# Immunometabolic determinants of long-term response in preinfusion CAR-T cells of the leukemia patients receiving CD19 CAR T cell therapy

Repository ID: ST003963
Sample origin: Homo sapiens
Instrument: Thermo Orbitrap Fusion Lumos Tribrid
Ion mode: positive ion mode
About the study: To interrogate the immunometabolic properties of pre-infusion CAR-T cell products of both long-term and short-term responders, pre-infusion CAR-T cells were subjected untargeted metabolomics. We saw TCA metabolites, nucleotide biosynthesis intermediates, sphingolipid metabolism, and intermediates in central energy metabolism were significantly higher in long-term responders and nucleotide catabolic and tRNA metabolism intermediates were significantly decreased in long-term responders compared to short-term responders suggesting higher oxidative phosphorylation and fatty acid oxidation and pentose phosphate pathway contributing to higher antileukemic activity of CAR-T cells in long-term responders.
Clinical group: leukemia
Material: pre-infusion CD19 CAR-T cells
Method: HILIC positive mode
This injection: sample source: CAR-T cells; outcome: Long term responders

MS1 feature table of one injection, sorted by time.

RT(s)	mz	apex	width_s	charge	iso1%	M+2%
341	284.099	1.5e5	5	-	-	-
341	197.128	1.5e5	8	-	-	-
341	165.991	1.3e5	7	-	-	-
341	364.142	1.2e5	5	-	-	-
341	178.986	1.1e5	6	-	-	-
341	435.180	9.2e4	11	-	-	-
342	333.079	3.0e5	4	1	9	-
342	247.094	1.7e5	5	-	-	-
342	166.086	1.0e5	7	-	-	-
342	229.004	9.5e4	7	-	-	-
342	359.125	2.3e5	4	-	-	-
342	228.020	1.8e5	7	-	-	-
343	87.092	3.1e5	11	-	-	-
343	193.002	2.7e5	6	-	-	-
343	81.045	2.6e5	13	-	-	-
343	80.948	2.3e5	4	-	-	-
343	207.018	2.1e5	6	-	-	-
343	178.283	1.4e5	3	-	-	-
343	208.934	1.0e5	4	-	-	-
343	430.162	9.5e4	4	-	-	-
343	200.968	9.4e4	4	-	-	-
343	194.997	9.3e4	7	-	-	-
343	100.076	2.0e5	27	-	-	-
343	182.109	1.1e5	6	-	-	-
343	266.075	9.5e4	3	-	-	-
344	176.139	2.8e5	7	-	-	-
345	117.113	6.8e5	3	1	4	-
345	153.090	7.3e5	5	1	5	32
345	341.150	1.3e5	4	-	-	-
345	529.209	1.2e5	3	-	-	-
345	533.204	1.1e5	3	-	-	-
346	173.033	5.1e5	4	-	-	-
346	156.007	2.8e5	4	-	-	-
346	175.029	2.1e5	3	-	-	-
346	214.060	1.7e5	4	-	-	-
346	531.206	1.6e5	4	-	-	-
346	237.047	1.5e5	4	-	-	-
346	291.108	1.4e5	3	-	-	-
346	197.033	1.3e5	4	-	-	-
346	343.147	1.3e5	4	-	-	-
346	247.120	1.1e5	3	-	-	-
346	158.002	1.1e5	4	-	-	-
346	437.177	9.6e4	3	-	-	-
346	117.019	1.0e5	4	-	-	-
347	131.118	6.0e5	6	-	-	-
348	81.045	2.9e5	17	-	-	-
348	95.060	2.1e5	4	-	-	-
349	97.076	3.3e5	2	-	-	-
350	112.050	3.0e5	8	-	-	-
350	124.052	2.7e5	13	1	8	-
350	266.075	2.2e5	5	-	-	-
350	191.049	1.9e5	4	-	-	-
350	244.093	1.6e5	6	-	-	-
350	165.991	1.2e5	13	-	-	-
351	207.017	2.2e5	13	-	-	-
351	235.013	1.4e5	5	-	-	-
351	210.100	1.2e5	30	-	-	-
351	122.096	6.8e5	12	-	-	-
351	131.118	6.3e5	6	-	-	-
351	87.092	3.3e5	6	-	-	-
351	352.215	1.1e5	17	-	-	-
352	83.060	5.8e5	4	-	-	-
352	214.984	1.1e5	12	-	-	-
352	97.076	4.3e5	3	1	6	-
352	100.087	3.7e5	3	-	-	-
352	367.094	1.3e5	14	-	-	-
353	114.103	3.2e5	15	-	-	-
353	121.084	6.1e5	3	-	-	-
354	101.071	8.1e5	19	-	-	-
354	154.044	1.2e5	36	-	-	-
355	140.118	1.1e5	8	-	-	-
355	118.123	3.4e5	6	-	-	-
355	87.092	3.1e5	2	-	-	-
355	71.060	2.7e5	3	-	-	-
356	104.057	2.9e5	2	-	-	-
356	104.107	3.4e5	6	-	-	-
357	122.081	3.4e5	4	-	-	-
357	120.102	2.4e5	5	-	-	-
358	83.060	6.0e5	11	1	7	-
358	208.934	1.8e5	28	-	-	-
358	200.968	1.3e5	19	-	-	-
358	116.082	9.9e4	11	-	-	-
359	87.092	3.2e5	4	-	-	-
359	89.034	3.0e5	9	-	-	-
359	503.909	1.6e5	4	-	-	-
359	581.886	1.2e5	2	-	-	-
359	326.971	1.0e5	15	-	-	-
359	119.068	1.1e6	3	-	-	-
359	122.096	7.2e5	4	-	-	-
359	150.063	6.4e5	3	-	-	-
359	132.052	5.9e5	3	-	-	-
359	167.081	3.2e5	3	-	-	-
359	98.071	2.8e5	4	-	-	-
359	186.952	1.1e5	12	-	-	-
360	108.052	5.4e5	4	-	-	-
360	121.078	1.8e5	6	-	-	-
361	210.993	2.0e5	42	-	-	-
361	364.142	9.5e4	19	-	-	-
362	351.015	1.9e5	12	-	-	-
362	159.092	1.3e5	6	-	-	-
